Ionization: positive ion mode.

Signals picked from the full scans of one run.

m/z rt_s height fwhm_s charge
455.145 351 4.4e1 7 -
141.961 351 6.1e1 7 -
536.020 353 5.8e1 4 1
955.200 353 5.7e1 4 -
766.124 353 5.4e1 4 -
449.072 353 4.2e1 4 -
420.137 354 5.6e1 8 -
766.112 354 4.7e1 7 -
531.025 354 4.6e1 5 -
414.150 354 1.3e2 8 1
478.104 354 8.5e1 6 1
837.315 354 5.8e1 5 -
186.131 354 4.4e1 7 -
474.148 355 7.8e1 5 1
474.140 356 6.8e1 5 -
536.013 356 5.8e1 5 -
252.105 356 1.4e2 9 -
647.248 356 6.2e1 7 -
436.103 356 4.6e1 3 -
434.063 357 7.7e1 4 1
355.108 359 6.0e1 6 -
585.248 359 4.2e1 5 -
325.101 360 1.0e2 8 1
610.189 362 8.4e1 4 -
207.062 363 5.4e1 10 -
141.957 364 6.9e1 6 -
610.196 365 5.9e1 6 -
517.152 370 1.5e2 9 -
813.225 370 7.7e1 8 -
822.286 370 4.2e1 6 -
158.002 370 1.2e2 158 -
808.267 371 1.2e2 8 1
207.063 371 7.0e1 4 -
518.156 371 4.7e1 10 -
102.014 371 4.2e1 6 -
154.990 372 4.7e1 17 -
576.163 373 8.2e1 18 1
102.012 376 6.4e1 41 -
596.098 379 5.1e1 10 -
677.254 380 7.8e1 9 -
525.178 381 9.7e1 8 -
597.111 381 4.6e1 4 -
191.140 382 4.2e1 8 -
631.251 384 7.2e1 7 1
693.243 384 4.3e1 5 -
186.955 385 9.4e1 87 1
559.179 387 4.9e1 4 -
642.211 388 7.2e1 5 1
111.983 389 4.3e1 12 -
517.153 390 5.0e1 9 1
642.212 393 4.2e1 4 -
154.988 395 4.6e1 14 -
130.007 395 7.9e1 85 -
102.013 395 5.6e1 31 -
186.958 396 8.9e1 13 -
454.171 401 5.4e1 6 1
335.055 401 4.7e1 4 -
154.989 404 5.2e1 10 -
186.957 407 9.4e1 5 -
154.990 409 4.9e1 6 -
113.963 417 1.3e2 340 -
154.991 426 4.2e1 7 -
615.256 428 1.2e2 12 1
163.036 428 4.2e1 9 -
102.013 430 5.5e1 18 -
226.175 438 4.7e1 4 -
154.990 440 5.0e1 12 -
141.959 443 8.1e1 120 -
186.955 457 1.0e2 60 -
158.001 467 1.2e2 163 -
128.950 468 9.3e1 255 -
154.986 468 5.1e1 18 -
102.012 470 4.3e1 19 -
186.954 473 1.0e2 7 1
518.089 477 8.9e1 9 -
335.054 477 6.8e1 10 -
317.041 477 6.7e1 9 -
482.206 478 1.4e2 12 1
519.099 479 5.2e1 12 -
154.986 480 4.6e1 6 -
111.982 482 4.2e1 14 -
141.961 484 6.4e1 4 -
154.989 486 5.0e1 9 -
518.089 488 4.8e1 5 -
335.051 488 4.3e1 11 -
482.200 489 6.5e1 10 -
141.958 490 7.3e1 32 -
228.193 494 9.0e1 19 -
154.984 494 5.6e1 18 -
102.013 494 4.8e1 17 -
111.983 494 4.3e1 9 -
663.230 495 5.7e1 3 -
944.305 496 5.6e1 3 1
181.120 496 4.2e1 5 -
130.966 507 1.1e2 237 -
102.014 507 4.8e1 12 -
387.167 507 8.2e1 7 -
130.007 511 8.5e1 252 -
662.217 513 4.2e1 10 -
154.983 517 4.3e1 2 -
154.987 520 4.4e1 4 -
186.955 522 1.1e2 90 -
102.012 522 4.3e1 29 -
141.958 526 7.6e1 77 -
111.984 527 4.3e1 36 -
182.972 527 4.3e1 8 -
488.245 535 1.1e2 13 -
795.295 535 1.2e2 8 1
419.217 535 1.2e2 3 -
828.226 535 6.7e1 5 -
829.245 535 5.4e1 5 -
440.075 535 4.4e1 5 -
410.156 535 4.2e1 2 -
795.304 536 1.1e2 8 1
724.189 536 8.1e1 3 -
366.026 536 7.5e1 4 -
811.270 536 6.6e1 10 1
471.233 536 5.2e1 8 -
369.161 536 1.5e2 7 -
154.987 536 4.5e1 6 -
369.156 537 1.3e2 12 -
147.064 537 7.1e1 10 -
455.198 537 6.3e1 11 1
321.035 537 5.0e1 11 -
489.082 537 4.7e1 4 -
321.030 537 4.5e1 6 -
676.246 539 6.8e1 14 -
433.225 539 5.0e1 17 -
288.283 540 1.4e2 5 1
489.091 540 4.4e1 4 -
154.990 544 4.4e1 9 -
277.170 544 5.5e1 5 -
467.212 544 4.4e1 7 -
433.230 546 4.8e1 4 -
475.238 548 5.3e1 17 -
675.232 548 7.7e1 11 -
369.159 548 6.1e1 20 1
405.201 549 9.3e1 3 -
369.153 552 6.1e1 7 -
154.984 552 4.8e1 8 -
433.230 552 4.2e1 16 -
405.198 554 7.0e1 14 -
488.245 558 4.2e1 14 -
154.987 560 4.4e1 8 -
409.150 560 7.4e1 5 -
102.012 560 4.2e1 10 -
389.178 563 8.7e1 6 -
389.171 565 1.1e2 3 -
154.989 568 5.1e1 6 -
242.281 569 5.0e1 13 -
102.012 570 4.3e1 9 -
242.279 574 4.3e1 8 -
387.163 576 6.0e1 5 -
186.955 584 1.0e2 81 -
387.173 585 5.3e1 6 -
325.227 589 9.5e1 3 -
469.265 589 4.6e1 5 -
154.989 594 4.5e1 6 -
347.292 596 6.0e1 6 -
154.985 596 4.8e1 4 -
337.227 597 9.8e1 6 -
297.235 601 1.3e2 20 -
121.100 601 4.8e1 21 -
325.228 601 5.0e1 12 -
341.260 602 8.1e1 5 -
332.269 602 7.8e1 18 -
353.257 604 5.2e1 6 1
209.187 604 6.1e1 15 -
141.960 605 6.6e1 12 -
191.176 607 1.4e2 28 -
151.095 607 9.1e1 24 -
397.223 608 4.2e1 7 -
341.257 609 1.2e2 21 -
404.323 609 5.0e1 10 -
391.311 610 1.1e2 25 -
434.331 610 6.6e1 17 1
420.321 611 7.8e1 17 -
154.986 611 5.2e1 8 -
253.210 611 4.7e1 30 -
382.248 612 4.3e1 10 -
354.274 619 4.8e1 8 -
347.289 619 4.3e1 8 -
141.961 623 7.0e1 5 -
157.999 624 9.8e1 6 -
518.300 626 5.8e1 7 -
391.305 627 6.1e1 9 -
354.271 629 4.3e1 8 -
518.306 630 4.9e1 7 -
154.987 631 4.3e1 11 -
337.224 631 7.5e1 21 1
297.234 631 5.0e1 3 -
316.311 632 5.5e1 2 1
332.265 632 4.4e1 7 -
337.227 633 6.6e1 5 -
316.315 635 5.8e1 3 1
381.250 636 8.0e1 7 -
346.288 637 9.1e1 4 -
381.248 639 8.3e1 10 -
341.260 639 5.5e1 12 -
391.315 640 5.4e1 5 -
154.989 640 4.7e1 10 -
376.296 644 6.8e1 6 -
130.009 644 6.6e1 7 -
154.984 645 5.0e1 5 -
186.958 647 8.8e1 8 -
316.312 649 7.5e1 30 -
141.959 649 7.0e1 54 -
141.957 656 6.3e1 10 -
186.957 658 8.2e1 33 -
130.007 665 6.4e1 99 -
110.017 666 6.8e1 264 -
456.658 667 4.9e1 11 -
316.311 670 4.5e1 8 -
672.284 671 5.8e1 11 -
141.961 671 5.8e1 3 -
456.664 673 4.8e1 10 -
182.973 673 4.7e1 7 -
158.001 677 9.0e1 21 -
520.315 678 5.7e1 4 1
672.275 679 4.5e1 5 1
184.983 684 4.4e1 30 -
128.952 684 4.4e1 8 -
520.318 685 4.7e1 4 -
184.986 685 4.4e1 4 -
701.284 685 4.3e1 25 -
335.270 692 4.5e1 3 -
184.986 692 4.4e1 3 -
141.958 697 6.4e1 29 -
113.962 697 6.2e1 5 -
130.009 698 4.4e1 4 -
186.960 700 7.4e1 5 -
130.964 700 4.4e1 12 -
139.987 701 5.6e1 38 -
128.951 703 4.2e1 20 -
141.961 704 7.2e1 8 1
113.963 704 6.7e1 63 -
186.960 705 7.5e1 8 -
158.001 705 9.1e1 71 -
572.416 706 7.2e1 11 -
139.986 707 5.7e1 3 -
184.983 708 6.7e1 28 -
396.317 708 5.4e1 7 -
454.351 709 5.4e1 3 -
141.958 710 6.1e1 16 -
335.269 711 9.1e1 8 -
379.291 711 6.1e1 9 -
440.342 712 1.1e2 19 -
396.320 712 6.8e1 30 -
529.396 713 4.2e1 19 -
423.314 713 4.5e1 9 -
186.962 714 6.7e1 14 -
440.344 716 9.3e1 5 -
613.389 717 5.9e1 10 -
366.314 717 5.4e1 4 -
111.519 717 4.8e1 67 -
498.380 718 5.7e1 15 -
496.324 720 5.6e1 9 -
613.381 724 5.0e1 11 1
498.380 724 5.4e1 5 -
528.390 726 1.1e2 32 1
410.332 727 6.9e1 22 -
396.314 727 5.8e1 5 -
454.361 729 6.5e1 8 -
542.400 729 4.6e1 5 1
366.315 730 6.3e1 11 -
423.318 732 4.6e1 16 -
572.413 734 8.4e1 27 1
141.960 734 5.8e1 6 -
335.268 735 8.3e1 22 -
366.315 735 6.4e1 10 -
616.427 735 5.0e1 4 -
528.390 736 1.2e2 11 -
186.956 736 4.5e1 5 -
440.342 736 1.2e2 29 -
454.357 737 7.2e1 15 -
410.336 737 6.4e1 14 1
498.378 738 5.9e1 14 -
396.320 738 6.8e1 30 1
542.414 738 4.3e1 8 -
484.367 739 1.3e2 37 1
143.959 740 4.7e1 19 -
379.292 741 5.3e1 10 -
101.070 741 5.0e1 69 -
380.320 741 4.2e1 3 -
613.386 742 4.7e1 10 -
572.418 744 4.5e1 5 1
141.960 744 5.7e1 7 -
496.327 747 4.5e1 4 -
158.962 749 8.8e1 4 -
184.983 751 6.8e1 31 -
468.370 751 4.2e1 12 -
410.336 753 5.4e1 6 -
454.354 753 4.8e1 8 -
512.394 754 5.0e1 9 -
101.067 754 4.6e1 8 -
141.959 756 5.3e1 13 -
184.985 757 7.4e1 12 -
182.965 758 6.7e1 13 -
186.965 760 5.5e1 7 -
468.364 761 5.4e1 4 -
528.384 761 4.9e1 3 -
279.154 761 4.2e1 13 -
484.369 763 6.2e1 4 -
149.022 764 1.1e2 34 -
468.374 765 4.7e1 4 1
113.963 765 4.6e1 19 -
182.961 765 6.4e1 4 -
440.342 766 6.2e1 7 -
484.363 766 6.0e1 5 1
184.981 767 6.9e1 10 -
158.002 767 6.8e1 32 -
556.419 767 5.6e1 14 -
409.260 767 4.8e1 8 -
149.021 769 9.2e1 8 -
484.371 772 5.8e1 5 -
141.958 772 4.8e1 6 -
512.397 773 5.7e1 15 -
408.253 773 4.2e1 12 -
468.369 775 5.7e1 14 1
556.412 775 4.5e1 17 -
454.362 775 4.2e1 20 -
141.984 777 4.9e1 12 -
182.961 778 5.7e1 4 -
154.978 779 4.2e1 4 -
410.335 780 4.7e1 9 -
182.966 780 6.8e1 12 -
512.383 781 5.1e1 3 -
484.371 781 5.6e1 7 -
546.383 781 5.0e1 6 -
634.423 781 4.3e1 6 -
228.228 782 4.7e1 18 -
634.423 782 4.3e1 6 -
186.970 783 6.8e1 6 -
396.330 784 4.8e1 15 -
424.347 786 5.3e1 18 -
468.357 786 5.2e1 6 -
440.343 788 6.2e1 33 -
141.957 788 4.6e1 3 -
614.463 790 4.4e1 8 -
512.386 790 4.4e1 10 -
546.379 790 4.4e1 9 -
634.431 791 5.1e1 6 -
158.004 791 5.8e1 6 -
353.260 793 7.2e1 26 -
335.269 793 4.4e1 21 -
410.340 793 5.1e1 7 -
484.371 794 6.7e1 4 -
158.965 794 5.4e1 6 -
158.001 798 5.0e1 29 -
570.433 799 4.6e1 8 -
482.379 801 4.2e1 6 -
655.245 801 8.0e1 5 -
526.414 801 4.6e1 5 -
640.263 802 5.9e1 7 -
113.015 802 4.6e1 63 -
640.252 802 5.6e1 7 1
655.253 803 8.7e1 11 1
528.393 803 5.5e1 11 -
526.406 804 5.2e1 11 -
182.963 805 7.1e1 9 -
790.561 805 4.2e1 3 -
141.979 806 5.0e1 8 -
657.260 808 7.3e1 13 -
115.964 809 4.4e1 115 -
673.249 810 4.9e1 3 -
223.983 810 5.4e1 5 -
746.526 810 5.3e1 14 -
790.550 811 4.6e1 5 -
186.972 811 6.6e1 27 -
140.994 811 4.6e1 52 -
454.359 812 4.6e1 11 -
335.267 812 4.6e1 12 -
149.953 812 4.3e1 34 -
655.251 812 1.1e2 14 -
424.358 812 5.2e1 4 -
396.332 813 4.6e1 3 -
410.346 813 6.2e1 22 -
746.521 814 5.5e1 5 -
113.015 814 5.3e1 33 -
640.258 815 6.3e1 17 1
336.316 816 1.3e2 26 1
639.253 817 1.4e2 29 -
656.257 817 8.0e1 16 -
526.411 817 6.4e1 15 -
689.254 817 5.3e1 18 1
141.984 818 5.8e1 13 -
790.557 819 6.7e1 3 -
396.327 819 4.5e1 4 -
182.963 819 7.8e1 10 -
410.349 819 6.4e1 6 -
263.233 819 4.4e1 5 -
165.985 819 4.4e1 30 -
396.332 821 4.8e1 15 -
468.375 821 5.0e1 17 -
689.242 821 4.5e1 3 -
410.343 823 5.9e1 4 -
790.549 824 8.1e1 8 -
424.364 824 6.3e1 3 -
659.478 824 4.4e1 6 -
438.380 826 5.9e1 4 -
